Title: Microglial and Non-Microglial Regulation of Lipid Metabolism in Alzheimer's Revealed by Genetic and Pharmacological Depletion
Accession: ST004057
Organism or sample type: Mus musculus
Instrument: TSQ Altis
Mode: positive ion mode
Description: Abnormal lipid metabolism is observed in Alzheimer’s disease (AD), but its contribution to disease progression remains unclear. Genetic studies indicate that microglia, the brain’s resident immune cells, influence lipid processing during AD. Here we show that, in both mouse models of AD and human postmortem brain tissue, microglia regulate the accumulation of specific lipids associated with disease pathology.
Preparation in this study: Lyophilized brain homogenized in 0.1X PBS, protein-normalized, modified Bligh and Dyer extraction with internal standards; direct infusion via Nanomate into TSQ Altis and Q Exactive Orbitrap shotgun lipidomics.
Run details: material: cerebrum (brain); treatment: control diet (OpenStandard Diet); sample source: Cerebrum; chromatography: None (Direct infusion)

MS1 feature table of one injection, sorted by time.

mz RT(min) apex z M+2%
747.0 0.25 5.3e5 - -
569.1 0.25 3.4e5 - -
930.1 0.25 2.9e5 - -
868.9 0.25 2.8e5 - -
569.8 0.25 2.7e5 - -
859.0 0.25 2.7e5 - -
996.5 0.25 2.6e5 - -
551.8 0.27 3.9e5 - -
827.1 0.27 3.2e5 - -
987.7 0.27 3.1e5 - -
927.9 0.27 3.1e5 - -
729.4 0.27 2.9e5 - -
708.8 0.27 2.7e5 - -
941.9 0.27 2.7e5 - -
853.2 0.28 3.0e5 - -
936.6 0.30 5.9e5 - -
633.1 0.30 3.1e5 - -
952.3 0.30 2.7e5 - -
751.7 0.32 4.4e5 - -
748.8 0.32 4.0e5 - -
974.5 0.32 3.7e5 - -
991.7 0.32 2.9e5 - -
924.2 0.32 2.9e5 - -
926.7 0.32 2.7e5 - -
965.9 0.32 2.7e5 - -
660.2 0.32 2.7e5 - -
718.6 0.33 3.2e5 - -
881.2 0.33 3.1e5 - -
878.1 0.33 3.0e5 - -
900.9 0.33 3.0e5 - -
714.9 0.33 2.9e5 - -
623.6 0.33 2.8e5 - -
825.7 0.35 3.8e5 - -
822.9 0.35 3.6e5 - -
601.4 0.35 3.1e5 - -
978.7 0.35 3.1e5 - -
969.3 0.35 2.9e5 - -
885.9 0.35 2.9e5 - -
857.3 0.35 2.8e5 - -
615.0 0.35 2.8e5 - -
826.7 0.37 3.6e5 - -
549.1 0.37 2.9e5 - -
674.0 0.37 2.9e5 - -
872.0 0.38 3.4e5 - -
904.6 0.38 3.2e5 - -
988.6 0.38 3.0e5 - -
890.6 0.38 2.8e5 - -
966.4 0.38 2.7e5 - -
898.7 0.40 4.8e5 - -
689.5 0.40 3.4e5 - -
871.2 0.40 2.9e5 - -
936.1 0.40 2.7e5 - -
700.2 0.42 4.8e5 - -
711.5 0.42 3.5e5 - -
634.9 0.42 2.9e5 - -
920.4 0.42 2.8e5 - -
958.3 0.42 2.8e5 1 -
847.1 0.43 3.8e5 - -
612.8 0.43 3.2e5 - -
593.0 0.43 2.9e5 - -
562.5 0.45 5.0e5 - -
710.3 0.45 4.3e5 - -
730.2 0.45 3.3e5 - -
851.7 0.45 3.0e5 - -
859.0 0.47 4.3e5 - -
830.8 0.47 3.7e5 - -
989.5 0.47 2.8e5 - -
858.2 0.47 2.7e5 - -
716.5 0.48 4.3e5 - -
952.7 0.48 3.8e5 - -
896.8 0.48 3.3e5 - -
549.3 0.48 3.3e5 - -
744.9 0.48 3.2e5 - -
967.7 0.48 3.0e5 - -
851.2 0.48 3.0e5 - -
941.1 0.48 2.9e5 - -
923.4 0.48 2.8e5 - -
951.3 0.50 2.8e5 - -
944.7 0.50 2.7e5 - -
621.7 0.52 4.3e5 - -
915.8 0.52 3.6e5 - -
915.1 0.52 3.4e5 - -
852.7 0.52 3.2e5 - -
876.1 0.52 2.8e5 - -
872.6 0.52 2.8e5 - -
980.1 0.52 2.8e5 - -
901.2 0.52 2.6e5 - -
724.0 0.53 7.0e5 - -
902.8 0.53 3.9e5 1 -
860.4 0.53 3.3e5 - -
954.8 0.53 3.2e5 - -
810.2 0.55 4.7e5 - -
778.8 0.55 4.7e5 - -
885.6 0.55 3.3e5 - -
721.6 0.55 2.8e5 - -
751.6 0.57 4.7e5 - -
945.9 0.57 2.7e5 - -
650.5 0.58 3.5e5 - -
963.5 0.58 3.3e5 - -
831.8 0.58 3.3e5 - -
706.9 0.58 3.0e5 - -
734.9 0.60 4.6e5 - -
904.1 0.60 3.6e5 - -
709.2 0.60 3.0e5 - -
971.0 0.60 2.9e5 - -
856.0 0.60 2.9e5 - -
699.8 0.60 2.8e5 - -
996.1 0.60 2.8e5 - -
907.2 0.60 2.7e5 - -
748.9 0.62 3.3e5 - -
866.9 0.62 3.3e5 - -
571.1 0.62 3.2e5 - -
940.1 0.62 2.7e5 - -
617.4 0.63 4.5e5 - -
730.6 0.63 4.2e5 - -
914.2 0.63 4.1e5 - -
826.2 0.63 3.5e5 - -
865.1 0.63 3.1e5 - -
752.6 0.65 7.3e5 - -
860.1 0.65 3.2e5 - -
905.5 0.65 3.1e5 1 -
886.7 0.65 2.9e5 - -
634.0 0.65 2.7e5 - -
903.3 0.65 2.7e5 - -
547.4 0.67 1.5e6 - -
844.1 0.67 3.7e5 - -
727.7 0.67 3.7e5 - -
629.7 0.67 3.1e5 - -
888.6 0.67 3.0e5 - -
896.2 0.67 3.0e5 - -
975.7 0.67 2.9e5 - -
875.6 0.67 2.9e5 - -
911.4 0.67 2.9e5 - -
704.1 0.67 2.7e5 - -
925.5 0.67 2.7e5 - -
912.6 0.68 5.5e5 - -
746.3 0.68 4.5e5 - -
703.1 0.68 3.6e5 - -
939.5 0.68 3.0e5 - -
983.8 0.68 2.9e5 - -
867.5 0.70 4.4e5 1 -
899.7 0.70 4.2e5 - -
631.5 0.70 3.8e5 - -
823.4 0.70 3.4e5 - -
911.9 0.70 3.3e5 - -
933.0 0.70 2.8e5 - -
726.7 0.72 3.5e5 - -
953.2 0.72 2.9e5 - -
889.0 0.72 2.7e5 - -
847.3 0.73 3.6e5 - -
733.8 0.73 3.1e5 - -
902.2 0.73 2.8e5 - -
877.7 0.75 3.3e5 - -
837.1 0.75 3.2e5 - -
897.5 0.75 2.9e5 - -
879.7 0.75 2.8e5 - -
897.8 0.77 3.3e5 - -
883.5 0.77 3.1e5 - -
876.1 0.77 2.7e5 - -
899.3 0.78 4.3e5 - -
852.4 0.78 2.9e5 - -
934.2 0.78 2.8e5 - -
715.9 0.78 2.8e5 - -
879.3 0.78 2.7e5 - -
629.4 0.80 3.0e5 - -
730.1 0.80 2.6e5 - -
910.9 0.82 4.5e5 1 -
924.5 0.82 3.1e5 - -
593.0 0.83 3.4e5 1 -
995.1 0.83 2.9e5 - -
861.5 0.83 2.9e5 - -
981.8 0.83 2.8e5 1 -
962.8 0.83 2.8e5 - -
691.0 0.83 2.7e5 - -
881.8 0.83 2.7e5 - -
977.9 0.83 2.7e5 - -
689.2 0.83 2.7e5 - -
779.7 0.85 9.0e5 - -
748.3 0.85 4.9e5 - -
654.5 0.85 3.3e5 1 -
651.7 0.85 2.8e5 - -
858.5 0.85 2.8e5 1 -
732.6 0.87 4.6e5 - -
896.8 0.87 3.1e5 - -
916.3 0.87 3.0e5 1 -
937.1 0.87 2.8e5 - -
930.7 0.87 2.8e5 - -
676.7 0.87 2.8e5 - -
729.7 0.87 2.8e5 - -
928.8 0.87 2.6e5 - -
926.3 0.87 2.6e5 - -
749.4 0.89 7.4e5 - -
595.5 0.89 4.3e5 1 -
870.7 0.89 3.7e5 - -
878.2 0.89 3.1e5 - -
887.2 0.89 3.1e5 1 -
988.1 0.89 3.1e5 - -
987.7 0.89 3.0e5 - -
922.8 0.89 3.0e5 - -
908.6 0.89 3.0e5 - -
927.2 0.89 2.8e5 - -
952.8 0.89 2.7e5 - -
958.1 0.89 2.7e5 - -
954.8 0.89 2.7e5 - -
942.9 0.89 2.7e5 - -
700.2 0.90 4.2e5 - -
826.2 0.90 3.4e5 - -
876.7 0.90 3.2e5 - -
969.8 0.90 3.1e5 - -
856.8 0.90 2.8e5 - -
924.1 0.90 2.8e5 - -
856.6 0.92 5.1e5 - -
830.7 0.92 4.4e5 - -
748.0 0.92 3.6e5 - -
853.5 0.92 3.0e5 - -
886.3 0.92 2.9e5 - -
932.6 0.92 2.8e5 - -
863.7 0.92 2.8e5 - -
708.9 0.92 2.7e5 - -
876.4 0.92 2.7e5 - -
750.8 0.94 5.5e5 - -
710.7 0.94 5.4e5 1 -
675.5 0.94 3.9e5 - -
879.4 0.94 3.3e5 - -
902.3 0.94 3.0e5 - -
547.7 0.94 3.0e5 - -
960.8 0.94 3.0e5 - -
712.8 0.94 2.9e5 - -
912.3 0.94 2.9e5 - -
903.3 0.94 2.9e5 - -
923.7 0.94 2.6e5 - -
750.2 0.95 5.8e5 - -
829.8 0.95 3.7e5 - -
860.7 0.95 3.4e5 - -
900.9 0.95 3.0e5 - -
707.3 0.95 2.8e5 - -
601.6 0.95 2.7e5 - -
629.8 0.95 2.7e5 - -
899.9 0.95 2.6e5 - -
731.8 0.97 4.1e5 - -
941.1 0.97 3.1e5 - -
891.9 0.97 3.0e5 - -
868.4 0.97 3.0e5 1 -
743.8 0.97 2.9e5 - -
920.8 0.97 2.8e5 - -
748.4 0.99 5.2e5 - -
778.9 0.99 4.1e5 - -
864.6 0.99 3.7e5 - -
898.1 0.99 3.3e5 - -
896.5 0.99 3.1e5 - -
862.8 0.99 2.9e5 - -
857.6 0.99 2.9e5 - -
880.3 0.99 2.9e5 - -
885.1 0.99 2.9e5 - -
944.3 0.99 2.8e5 - -
704.1 0.99 2.8e5 - -
932.0 0.99 2.8e5 - -
893.7 0.99 2.7e5 - -
904.4 0.99 2.7e5 - -
878.2 0.99 2.7e5 - -
882.3 1.00 4.2e5 - -
905.4 5.48 1.2e6 - -
862.6 5.48 1.1e6 1 -
970.4 5.48 9.5e5 1 -
892.6 5.48 9.5e5 1 -
876.6 5.48 9.3e5 1 -
918.7 5.48 8.8e5 1 -
909.6 5.48 7.8e5 1 -
954.7 5.48 7.7e5 1 -
891.6 5.48 7.4e5 - -
927.5 5.48 7.3e5 1 -
864.6 5.48 7.2e5 1 -
956.6 5.48 7.2e5 1 -
884.5 5.48 7.1e5 - -
907.5 5.48 6.9e5 1 -
913.5 5.48 6.9e5 - -
890.5 5.48 6.8e5 - -
969.5 5.48 5.9e5 - -
920.6 5.48 5.9e5 1 -
882.7 5.48 5.6e5 - -
887.4 5.48 5.5e5 - -
915.7 5.48 5.4e5 - -
911.6 5.48 5.4e5 - -
936.6 5.48 4.8e5 1 -
886.5 5.48 4.6e5 - -
968.5 5.48 4.3e5 - -
931.6 5.48 4.2e5 - -
917.9 5.48 4.1e5 - -
999.4 5.48 4.0e5 - -
952.6 5.48 3.6e5 - -
965.7 5.48 3.6e5 - -
613.5 5.49 7.5e6 - -
649.3 5.49 6.1e6 1 -
657.5 5.49 5.1e6 1 25
617.4 5.49 5.0e6 1 28
633.4 5.49 4.3e6 - -
661.5 5.49 3.8e6 1 -
677.4 5.49 3.7e6 1 -
615.4 5.49 3.1e6 - -
624.3 5.49 2.9e6 - -
668.4 5.49 2.6e6 - -
749.5 5.49 2.6e6 1 -
745.5 5.49 2.5e6 - -
691.4 5.49 2.4e6 - -
669.4 5.49 2.4e6 1 -
640.4 5.49 2.3e6 - -
627.4 5.49 2.2e6 - -
721.5 5.49 2.2e6 - -
651.3 5.49 2.2e6 1 -
693.5 5.49 2.1e6 - -
685.4 5.49 2.1e6 1 -
605.5 5.49 2.1e6 1 -
601.4 5.49 2.1e6 1 -
671.4 5.49 2.0e6 1 -
607.4 5.49 2.0e6 - -
748.6 5.49 1.9e6 - -
709.5 5.49 1.9e6 1 -
626.4 5.49 1.9e6 - -
629.4 5.49 1.9e6 - -
810.6 5.49 1.9e6 1 -
600.4 5.49 1.8e6 - -
656.4 5.49 1.8e6 - -
612.4 5.49 1.7e6 - -
603.4 5.49 1.7e6 - -
715.4 5.49 1.7e6 - -
714.4 5.49 1.6e6 - -
621.4 5.49 1.6e6 1 -
673.4 5.49 1.6e6 - -
800.6 5.49 1.6e6 1 -
642.4 5.49 1.6e6 - -
732.5 5.49 1.6e6 - -
707.4 5.49 1.5e6 - -
759.5 5.49 1.5e6 - -
635.4 5.49 1.5e6 - -
787.6 5.49 1.5e6 - -
751.6 5.49 1.4e6 - -
687.4 5.49 1.4e6 - -
718.4 5.49 1.4e6 - -
648.4 5.49 1.3e6 - -
711.4 5.49 1.3e6 - -
654.4 5.49 1.3e6 - -
733.5 5.49 1.3e6 - -
719.5 5.49 1.2e6 1 -
700.5 5.49 1.2e6 - -
660.5 5.49 1.2e6 - -
665.4 5.49 1.2e6 - -
664.4 5.49 1.1e6 - -
837.6 5.49 1.1e6 1 -
809.6 5.49 1.1e6 - -
731.5 5.49 1.1e6 - -
712.4 5.49 1.1e6 1 -
666.3 5.49 1.1e6 - -
704.4 5.49 1.1e6 - -
763.6 5.49 1.1e6 - -
823.6 5.49 1.0e6 1 -
699.4 5.49 9.5e5 - -
821.6 5.49 9.0e5 - -
822.5 5.49 8.9e5 - -
897.5 5.49 8.1e5 1 -
856.5 5.49 8.1e5 1 -
874.6 5.49 8.1e5 1 -
646.4 5.49 8.0e5 - -
853.5 5.49 7.5e5 - -
878.6 5.49 7.5e5 - -
843.6 5.49 7.1e5 - -
896.5 5.49 6.7e5 - -
871.6 5.49 6.5e5 - -
881.6 5.49 6.5e5 1 -
933.6 5.49 5.7e5 - -
858.6 5.49 5.7e5 - -
828.6 5.49 5.7e5 - -
847.6 5.49 5.6e5 - -
829.6 5.49 5.0e5 - -
845.4 5.49 5.0e5 - -
902.6 5.49 5.0e5 - -
945.4 5.49 4.8e5 - -
980.5 5.49 4.8e5 1 -
947.7 5.49 4.7e5 - -
946.8 5.49 3.9e5 - -
984.5 5.49 3.7e5 - -
930.5 5.49 3.5e5 - -
995.5 5.49 2.8e5 - -
967.5 5.49 2.8e5 - -
675.5 5.50 2.3e6 1 -
641.4 5.50 2.2e6 - -
674.4 5.50 2.0e6 - -
653.4 5.50 1.9e6 - -
735.6 5.50 1.4e6 - -
972.0 5.50 5.0e5 - -
913.8 5.52 6.3e5 - -
912.4 5.52 5.0e5 - -
866.7 5.52 4.4e5 - -
874.3 5.52 4.4e5 - -
907.8 5.52 3.6e5 - -
773.6 5.53 9.4e5 - -
742.6 5.53 7.7e5 - -
868.6 5.53 5.2e5 1 -
637.3 5.54 2.6e6 1 -
761.6 5.54 1.6e6 - -
725.5 5.54 1.3e6 1 -
